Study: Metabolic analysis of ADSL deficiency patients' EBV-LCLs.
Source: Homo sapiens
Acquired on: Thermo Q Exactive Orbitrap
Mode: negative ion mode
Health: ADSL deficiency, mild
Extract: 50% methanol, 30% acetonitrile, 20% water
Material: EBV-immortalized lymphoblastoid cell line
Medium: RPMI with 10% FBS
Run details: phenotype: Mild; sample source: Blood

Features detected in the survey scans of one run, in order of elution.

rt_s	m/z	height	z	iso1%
746	223.134	1.2e5	-	-
748	325.874	1.3e5	-	-
748	102.020	1.1e5	-	-
748	176.020	1.1e5	-	-
748	194.869	9.0e4	-	-
748	194.912	9.0e4	-	-
749	78.956	1.7e5	-	-
749	145.062	1.5e5	-	-
749	113.036	1.0e5	-	-
749	71.014	9.9e4	-	-
750	167.852	3.2e5	-	-
750	171.848	1.5e5	-	-
750	194.082	1.2e5	-	-
750	826.773	9.9e4	-	-
750	782.986	7.6e4	-	-
751	282.020	6.0e5	-	-
751	289.033	5.7e5	-	-
751	387.010	2.3e5	-	-
751	587.031	1.8e5	-	-
751	239.060	1.6e5	-	-
751	663.025	1.6e5	-	-
751	113.025	1.6e5	-	-
751	315.880	5.2e4	-	-
753	685.008	1.3e5	-	-
753	332.891	8.4e4	-	-
754	133.087	1.2e5	-	-
754	294.872	1.0e5	-	-
754	668.817	9.2e4	-	-
754	404.054	8.3e4	-	-
754	166.051	8.1e4	-	-
755	115.040	5.5e5	-	-
755	252.924	3.0e5	-	-
755	175.036	2.7e5	-	-
755	289.116	2.5e5	-	-
755	276.895	2.1e5	-	-
755	132.030	2.0e5	-	-
755	149.097	1.2e5	-	-
755	196.929	1.2e5	-	-
755	176.912	1.0e5	-	-
755	155.108	9.2e4	-	-
